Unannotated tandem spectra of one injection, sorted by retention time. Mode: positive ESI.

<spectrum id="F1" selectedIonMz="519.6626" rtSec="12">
<mz_values>97.027 98.971 126.055 138.054 139.058 144.067 153.007 158.999 167.025 168.064 170.998 175.115 177.006 182.997 185.020 186.078 189.006 201.010 203.025 204.086 207.016 212.052 219.017 237.030 256.047 261.029 262.042 272.063 278.050 279.040 280.041 293.079 321.052 322.058 366.137 381.076</mz_values>
<intensity_values>73 83 234 999 72 176 74 79 70 491 128 117 148 57 85 193 88 71 67 321 94 90 142 99 56 550 63 108 63 959 108 113 419 69 115 126</intensity_values>
</spectrum>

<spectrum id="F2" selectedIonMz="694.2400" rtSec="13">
<mz_values>127.039 145.049 174.045 183.050 192.055 255.071 256.070 263.063 264.076 265.075 273.082 287.059 305.073 306.077 336.099 345.103 346.104 347.083 354.109 355.109 365.095 383.102 407.103 425.115</mz_values>
<intensity_values>20 23 37 108 39 124 27 26 205 31 116 21 95 22 58 321 52 46 999 183 67 39 29 53</intensity_values>
</spectrum>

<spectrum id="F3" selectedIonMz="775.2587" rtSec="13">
<mz_values>86.908 104.107 131.979 145.056 163.062 165.063 175.123 242.051 263.063 264.070 267.040 272.071 273.073 279.048 281.075 325.117 343.126 344.079 345.094 353.105 362.096 363.107 365.103 366.120 381.074 432.170 433.073 433.175 435.127 436.136 438.113 609.166</mz_values>
<intensity_values>47 64 48 167 642 102 106 49 62 160 68 60 95 80 116 333 76 54 77 73 999 64 324 58 56 101 47 79 325 83 62 59</intensity_values>
</spectrum>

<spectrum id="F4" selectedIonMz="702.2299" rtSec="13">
<mz_values>145.051 163.061 263.061 281.076 325.114 353.093 362.097 363.101 365.105</mz_values>
<intensity_values>48 122 28 31 49 65 402 27 999</intensity_values>
</spectrum>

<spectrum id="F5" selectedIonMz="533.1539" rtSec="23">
<mz_values>127.039 161.027 170.034 182.035 191.039 200.044 209.048 212.046 219.015 227.050 242.054 251.063 261.027 263.058 272.065 279.037 281.070 321.048 323.079 332.087 344.086 353.091 362.096 363.056 363.096 381.067</mz_values>
<intensity_values>25 26 38 155 411 217 31 20 29 20 62 30 78 210 375 92 191 114 36 69 134 462 999 43 93 35</intensity_values>
</spectrum>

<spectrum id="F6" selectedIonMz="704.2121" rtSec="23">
<mz_values>145.049 163.060 325.112 353.091 362.097 365.105 366.110</mz_values>
<intensity_values>34 105 39 34 228 999 63</intensity_values>
</spectrum>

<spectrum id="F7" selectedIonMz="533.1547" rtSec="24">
<mz_values>170.033 182.033 191.039 192.041 200.044 231.018 242.056 251.062 254.055 261.028 263.059 272.065 273.071 279.040 281.071 282.073 302.075 321.049 323.081 332.085 344.088 353.091 354.094 362.096 363.059 363.099 381.068</mz_values>
<intensity_values>34 128 387 33 259 34 38 60 27 92 258 410 20 146 244 27 22 151 29 55 133 454 38 999 34 69 59</intensity_values>
</spectrum>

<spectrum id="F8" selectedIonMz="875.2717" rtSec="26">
<mz_values>353.090 362.097 363.098 533.156 533.654 534.161</mz_values>
<intensity_values>52 999 66 119 58 26</intensity_values>
</spectrum>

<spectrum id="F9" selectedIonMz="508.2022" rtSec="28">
<mz_values>85.030 103.054 120.081 121.085 127.037 131.049 145.049 149.061 166.087 167.090 365.105</mz_values>
<intensity_values>30 38 999 145 25 51 45 67 611 52 96</intensity_values>
</spectrum>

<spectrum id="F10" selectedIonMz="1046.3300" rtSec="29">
<mz_values>163.060 325.118 326.116 343.124 362.097 363.101 364.099 365.106 533.155 533.659 534.155</mz_values>
<intensity_values>44 55 20 46 999 85 27 186 430 202 49</intensity_values>
</spectrum>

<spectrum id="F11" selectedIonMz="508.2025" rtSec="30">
<mz_values>103.053 120.081 121.087 131.049 138.053 149.061 163.058 166.086 167.088 200.050 365.107 366.108</mz_values>
<intensity_values>21 999 73 25 23 56 27 660 48 24 100 28</intensity_values>
</spectrum>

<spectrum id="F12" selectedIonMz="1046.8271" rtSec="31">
<mz_values>145.049 163.062 325.115 343.126 360.152 362.097 363.099 365.107 366.113 366.140 533.154 533.656 534.160</mz_values>
<intensity_values>23 41 70 29 23 999 86 224 22 25 332 212 92</intensity_values>
</spectrum>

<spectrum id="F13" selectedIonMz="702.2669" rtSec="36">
<mz_values>91.041 127.039 145.050 163.060 164.067 191.037 263.063 272.065 281.071 321.049 325.112 332.086 343.126 344.087 353.091 362.097 363.100 365.105</mz_values>
<intensity_values>32 50 174 357 20 25 33 98 66 23 130 32 43 44 149 999 65 216</intensity_values>
</spectrum>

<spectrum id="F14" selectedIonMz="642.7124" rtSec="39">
<mz_values>167.032 172.058 191.037 220.121 251.061 255.020 266.068 269.018 272.071 277.001 281.074 281.207 303.078 326.037 332.094 344.095 353.093 362.095 363.101 365.104 383.029</mz_values>
<intensity_values>43 40 86 45 40 42 38 53 191 44 46 54 40 45 54 53 375 999 77 111 53</intensity_values>
</spectrum>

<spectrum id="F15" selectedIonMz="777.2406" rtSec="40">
<mz_values>140.067 181.073 198.966 204.084 216.974 264.060 272.057 275.002 277.002 278.003 295.042 299.020 321.046 337.021 353.091 359.051 362.095 363.098 365.098 380.967 380.997 397.046 399.056 407.051 414.068 415.055 433.019 434.018 435.014 435.060 435.128 439.018 505.461 533.170 620.127 670.987</mz_values>
<intensity_values>48 55 56 49 60 61 49 77 349 64 75 58 78 95 78 87 999 100 68 67 47 145 52 48 61 93 418 47 206 67 714 96 55 64 72 50</intensity_values>
</spectrum>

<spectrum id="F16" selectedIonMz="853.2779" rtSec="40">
<mz_values>126.052 138.057 144.062 147.067 163.058 165.055 168.067 169.071 187.138 204.085 205.086 233.081 261.030 273.100 276.077 313.085 321.040 350.146 365.107 366.108 366.141 393.410 397.049 425.038 435.128 438.883 480.147 484.512 508.157 509.090 511.161 512.166 513.162 587.105 684.202 706.994</mz_values>
<intensity_values>29 63 34 51 44 29 75 24 24 404 54 28 30 28 29 25 29 28 156 43 173 24 28 25 81 25 40 33 107 30 999 127 42 24 30 38</intensity_values>
</spectrum>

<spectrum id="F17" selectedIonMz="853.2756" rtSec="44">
<mz_values>126.056 138.054 146.053 163.057 168.067 182.928 186.073 204.084 204.117 321.059 365.104 366.100 366.144 367.143 381.057 391.102 391.920 396.029 413.022 437.044 441.080 466.024 469.084 481.078 511.164 511.510 512.180 513.169 542.056 565.820 570.342 579.096 594.562 602.977 603.135 637.094</mz_values>
<intensity_values>30 52 25 41 25 24 25 115 25 32 169 24 74 40 29 25 29 32 40 35 29 30 23 24 999 27 133 27 26 36 25 24 23 29 32 23</intensity_values>
</spectrum>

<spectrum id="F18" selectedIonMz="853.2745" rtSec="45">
<mz_values>127.034 138.058 156.063 186.078 204.086 205.092 321.108 323.048 332.030 362.094 365.118 366.135 367.114 376.030 394.978 414.483 430.530 438.651 457.076 483.106 485.106 489.547 508.154 511.164 511.268 512.172 512.233 513.167 526.064 553.184 619.014 636.020 641.082 747.170</mz_values>
<intensity_values>53 45 49 96 181 53 46 42 48 49 186 131 57 61 47 47 45 45 45 56 46 66 55 999 54 247 47 108 57 50 72 46 43 43</intensity_values>
</spectrum>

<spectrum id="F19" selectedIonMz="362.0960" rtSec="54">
<mz_values>81.030 91.044 97.027 99.046 100.965 116.990 119.017 127.041 144.023 158.998 161.031 167.020 171.002 173.028 182.042 191.039 193.999 194.778 196.970 198.046 201.016 208.976 211.063 219.021 261.030 261.080 263.058 272.068 279.039 281.060 288.070 297.052 305.079 324.993 334.050 347.088</mz_values>
<intensity_values>145 151 572 146 214 183 178 340 224 515 345 148 286 284 234 999 141 198 138 182 348 173 150 420 240 141 250 156 456 165 150 153 328 163 215 224</intensity_values>
</spectrum>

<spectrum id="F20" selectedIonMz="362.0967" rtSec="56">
<mz_values>97.029 127.039 137.984 145.048 153.001 156.990 158.999 161.016 163.086 170.992 177.014 182.035 182.969 185.012 191.034 196.015 200.039 201.005 205.036 212.951 219.016 242.055 245.075 261.031 268.957 272.065 279.036 281.071 303.046 305.087 339.221</mz_values>
<intensity_values>628 999 503 814 399 334 487 350 439 959 370 572 459 443 758 399 354 487 318 391 338 439 383 677 459 427 834 435 447 387 338</intensity_values>
</spectrum>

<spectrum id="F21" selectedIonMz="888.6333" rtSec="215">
<mz_values>86.094 120.081 121.086 175.076 183.150 184.159 189.126 191.114 202.081 211.143 216.138 217.081 245.156 286.177 287.179 301.183 310.222 348.156 376.894 385.248 449.743 477.200 569.374 622.031 673.318 674.670 676.321 687.497 774.677 779.559 821.745 885.647</mz_values>
<intensity_values>61 269 41 47 371 51 67 159 48 311 48 42 45 999 260 52 65 75 45 100 45 75 55 58 48 42 75 59 66 49 49 52</intensity_values>
</spectrum>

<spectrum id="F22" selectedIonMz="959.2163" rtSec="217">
<mz_values>183.150 184.152 189.122 211.145 212.146 286.176 287.180 288.187 385.244 386.250 401.233 858.407 858.656 858.905 859.156 859.414 887.673</mz_values>
<intensity_values>190 22 65 192 25 999 130 35 36 25 21 42 34 44 31 26 27</intensity_values>
</spectrum>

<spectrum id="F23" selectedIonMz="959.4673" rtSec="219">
<mz_values>141.109 147.068 183.150 189.125 211.145 212.142 276.117 284.157 286.178 287.180 386.250 387.251 401.239 514.281 561.267 629.343 673.324 735.939 751.839 757.420 821.371 825.616 831.392 858.419 858.896 859.170 880.456 887.679 888.157 898.472 957.820</mz_values>
<intensity_values>41 34 291 87 317 59 32 67 999 263 38 31 39 34 36 32 37 31 42 33 42 58 34 58 89 37 32 51 51 33 32</intensity_values>
</spectrum>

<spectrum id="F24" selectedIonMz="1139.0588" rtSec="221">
<mz_values>183.150 189.121 211.144 215.136 233.162 251.991 261.158 262.175 286.176 287.180 288.185 305.666 385.245 387.240 761.939 795.836 845.283 961.447 967.466 968.392 987.809 1010.250 1014.236 1031.987 1038.045 1063.975 1065.499 1067.267 1067.569 1067.788 1068.010 1068.782</mz_values>
<intensity_values>261 72 293 43 63 45 108 50 999 111 82 57 79 46 52 55 45 68 49 59 54 47 90 47 53 56 45 124 47 47 112 51</intensity_values>
</spectrum>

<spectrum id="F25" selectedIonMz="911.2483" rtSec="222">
<mz_values>120.083 183.148 184.152 189.126 191.117 201.085 211.144 219.112 233.166 234.166 261.159 262.162 286.177 287.174 330.144 332.196 356.199 371.229 385.241 434.259 461.242 600.254 675.566 740.362 864.072 864.825 870.577 889.095</mz_values>
<intensity_values>96 277 74 88 42 87 461 36 252 35 143 55 999 61 35 60 37 37 87 35 49 45 34 34 38 37 44 69</intensity_values>
</spectrum>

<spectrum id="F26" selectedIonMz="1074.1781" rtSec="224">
<mz_values>183.149 185.163 189.119 197.128 211.144 284.152 286.176 287.178 288.184 385.255 401.242 469.800 472.750 586.248 626.772 680.478 702.794 710.801 746.002 757.312 769.313 804.056 812.561 841.531 845.386 846.038 896.754 903.054 932.384 939.756 940.089 940.425 946.081 978.788 979.122 979.440</mz_values>
<intensity_values>181 31 24 32 127 22 999 151 66 39 37 22 25 20 22 27 27 23 22 33 23 23 21 21 21 54 44 22 26 45 31 32 24 23 51 29</intensity_values>
</spectrum>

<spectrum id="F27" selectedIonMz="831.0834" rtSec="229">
<mz_values>142.070 159.077 171.082 183.151 184.151 189.087 189.120 211.143 215.104 240.132 260.105 285.278 286.176 287.178 333.055 373.180 385.246 386.246 397.001 442.188 530.939 558.365 608.234 652.281 652.958 659.161 683.306 695.802 710.939 722.601 756.349 818.027 819.309 819.440 826.696 827.726</mz_values>
<intensity_values>59 53 52 185 149 53 134 128 47 65 54 50 999 76 47 68 53 82 52 47 57 52 52 49 59 49 57 53 47 52 50 50 61 49 50 73</intensity_values>
</spectrum>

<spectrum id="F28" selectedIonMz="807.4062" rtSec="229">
<mz_values>114.099 132.986 157.139 159.113 169.130 183.151 184.156 187.107 189.121 211.145 286.176 287.176 288.182 302.134 308.983 347.116 385.249 389.171 420.312 442.094 509.893 515.204 565.334 578.600 623.792 629.293 641.921 644.490 664.314 673.327 673.662 702.807 714.433 761.350 762.321 774.370</mz_values>
<intensity_values>78 57 54 183 57 401 93 255 139 376 999 204 71 121 54 88 58 91 63 60 53 62 67 54 56 63 51 55 56 71 97 54 54 54 54 55</intensity_values>
</spectrum>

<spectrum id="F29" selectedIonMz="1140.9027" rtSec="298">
<mz_values>115.087 129.102 136.074 183.148 198.126 211.144 212.147 226.118 227.123 245.131 252.111 268.166 294.180 323.176 327.167 340.164 354.175 367.232 410.237 422.240 436.258 437.217 453.248 465.209 470.246 473.238 487.273 511.286 549.339 566.328 578.292 598.305 624.371 677.398 716.362 776.463</mz_values>
<intensity_values>231 165 245 689 340 506 173 999 230 186 146 214 149 275 171 261 284 297 266 205 485 164 408 154 171 152 162 223 148 208 149 151 148 154 246 185</intensity_values>
</spectrum>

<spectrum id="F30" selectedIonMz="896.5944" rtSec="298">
<mz_values>101.072 115.089 120.085 129.100 136.075 169.131 183.149 198.125 200.135 211.145 217.132 226.120 226.157 227.119 233.129 243.149 245.129 261.121 294.181 323.172 324.225 325.231 327.168 339.202 340.164 344.197 354.176 367.231 422.239 436.256 473.236 480.314 578.292 624.369 625.378 716.346</mz_values>
<intensity_values>121 132 146 128 247 264 417 165 119 277 182 999 226 107 200 114 166 150 107 206 115 135 113 121 150 107 200 187 123 262 111 103 127 189 147 133</intensity_values>
</spectrum>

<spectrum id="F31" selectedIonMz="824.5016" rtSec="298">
<mz_values>129.104 136.077 169.132 173.126 183.148 197.127 198.124 199.107 211.143 217.133 226.082 226.119 227.102 233.126 243.141 245.129 261.124 268.166 309.154 340.165 344.198 354.176 367.228 387.202 396.226 410.241 437.220 453.243 466.248 473.236 500.285 511.288 598.305 624.368 629.325 716.354</mz_values>
<intensity_values>156 176 251 151 645 159 339 193 478 158 160 999 270 165 130 160 227 127 127 170 127 210 150 257 153 162 175 249 131 162 147 152 137 166 202 190</intensity_values>
</spectrum>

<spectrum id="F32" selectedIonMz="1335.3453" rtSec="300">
<mz_values>169.097 169.133 183.149 198.125 211.144 226.119 233.129 245.129 268.165 282.183 323.168 340.167 344.198 354.178 367.235 408.258 410.238 425.249 436.257 437.255 453.248 473.238 480.318 511.286 566.325 572.326 572.825 578.302 598.305 624.372 636.312 697.366 776.458 1059.626 1143.665 1144.647</mz_values>
<intensity_values>240 132 426 224 519 999 193 120 317 130 198 158 145 124 176 127 298 134 452 195 263 200 314 187 226 129 134 127 160 145 147 126 128 155 167 157</intensity_values>
</spectrum>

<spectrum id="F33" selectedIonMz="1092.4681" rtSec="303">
<mz_values>136.075 169.097 169.135 183.148 184.155 198.124 211.145 217.135 226.119 226.153 227.121 245.131 268.164 318.144 323.171 327.169 339.204 340.163 342.182 354.177 367.232 410.243 436.255 437.223 453.247 465.211 473.239 480.318 511.286 578.291 598.305 624.367 629.321 716.355 862.481 1060.622</mz_values>
<intensity_values>188 157 218 459 151 340 513 143 999 166 203 218 237 179 264 143 150 144 151 172 188 218 303 127 198 126 204 146 198 150 196 207 150 217 131 130</intensity_values>
</spectrum>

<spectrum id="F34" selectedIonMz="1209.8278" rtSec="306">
<mz_values>110.071 120.078 136.074 183.147 184.154 198.120 199.109 211.146 212.143 217.133 226.118 226.155 233.132 245.126 268.171 296.230 323.172 340.161 340.189 354.173 408.255 410.236 436.254 437.224 437.252 459.736 470.246 473.235 500.271 511.279 566.326 862.473 889.553 1030.541 1143.638 1144.640</mz_values>
<intensity_values>195 170 143 203 134 197 144 383 155 158 999 128 158 237 137 161 210 206 146 187 183 362 330 164 158 160 125 176 130 144 161 214 139 136 224 242</intensity_values>
</spectrum>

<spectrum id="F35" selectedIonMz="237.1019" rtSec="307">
<mz_values>111.048 112.990 113.034 132.928 135.103 136.047 143.012 146.997 148.075 160.987 173.046 177.909 178.126 183.067 201.078 202.081 219.090 220.089 237.100</mz_values>
<intensity_values>48 57 35 30 40 31 43 40 28 28 28 28 26 193 139 48 269 64 999</intensity_values>
</spectrum>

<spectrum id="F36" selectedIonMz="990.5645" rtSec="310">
<mz_values>86.097 110.070 129.102 183.150 197.129 198.122 199.125 203.119 211.143 217.131 226.119 226.157 227.100 227.118 245.123 268.168 282.180 327.167 340.163 354.166 359.207 408.256 436.254 452.255 453.261 467.268 511.288 515.766 533.318 566.337 598.301 604.333 626.381 873.553 890.506 946.549</mz_values>
<intensity_values>210 216 151 518 172 422 134 172 696 152 999 302 145 132 132 237 140 167 193 164 143 186 241 144 192 143 199 173 169 140 192 198 151 176 144 222</intensity_values>
</spectrum>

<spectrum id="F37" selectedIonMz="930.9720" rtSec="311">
<mz_values>110.072 115.085 129.065 129.103 136.075 169.131 173.129 183.151 198.127 209.089 211.144 215.139 217.133 226.118 228.133 233.129 245.130 268.167 288.150 318.147 323.173 325.208 327.169 340.174 354.178 367.232 410.244 436.262 437.241 440.255 453.256 566.331 604.335 624.373 712.396 889.557</mz_values>
<intensity_values>145 190 133 164 188 244 138 679 217 188 486 156 208 999 162 238 224 209 145 197 350 137 233 202 332 167 240 162 137 136 202 192 192 236 145 155</intensity_values>
</spectrum>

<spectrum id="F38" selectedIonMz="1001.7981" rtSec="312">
<mz_values>115.089 169.095 169.132 183.149 185.091 197.127 198.128 209.090 211.145 226.121 233.127 245.128 268.163 280.163 282.180 286.142 323.172 325.184 327.165 340.169 354.180 355.183 379.190 396.226 408.260 410.240 436.253 453.240 480.319 507.220 508.224 509.334 566.321 578.292 598.286 712.396</mz_values>
<intensity_values>360 131 162 623 160 136 134 164 533 999 184 200 140 133 191 154 157 126 256 126 142 127 136 128 151 161 226 147 175 193 136 154 126 130 138 177</intensity_values>
</spectrum>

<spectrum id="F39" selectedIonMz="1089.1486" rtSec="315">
<mz_values>101.072 129.102 169.133 183.149 198.121 211.145 226.119 245.133 257.122 268.129 286.135 286.167 298.172 323.174 324.176 327.170 339.199 342.184 354.186 356.196 367.233 381.215 399.220 408.261 410.240 440.244 448.225 452.283 493.269 512.302 598.295 624.369 697.372 776.470 862.483 1060.604</mz_values>
<intensity_values>157 135 209 638 286 544 999 195 209 208 221 159 137 356 211 143 151 132 165 168 176 397 301 254 246 159 145 147 137 152 133 167 199 134 146 135</intensity_values>
</spectrum>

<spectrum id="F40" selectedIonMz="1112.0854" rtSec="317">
<mz_values>120.080 169.097 169.133 183.149 184.151 197.130 198.122 211.143 226.118 226.152 227.104 227.122 228.135 268.164 282.181 323.169 324.232 327.168 339.206 340.161 354.175 363.164 367.237 410.238 422.242 436.258 453.249 480.319 511.293 566.338 572.326 624.373 776.459 862.473 889.543 911.503</mz_values>
<intensity_values>102 101 130 459 98 113 187 393 999 133 119 135 126 222 109 145 113 128 102 107 232 148 127 220 114 249 192 159 198 115 109 143 101 110 142 129</intensity_values>
</spectrum>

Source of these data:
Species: Homo sapiens
Acquired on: maXis
Study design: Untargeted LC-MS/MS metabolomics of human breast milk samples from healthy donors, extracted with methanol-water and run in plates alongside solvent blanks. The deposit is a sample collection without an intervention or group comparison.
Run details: method: positive ESI, C18 RP-UPLC, maXis Impact, 10 uL injection; clinical group: healthy; extract: methanol-water (4:1); material: breast milk
Repository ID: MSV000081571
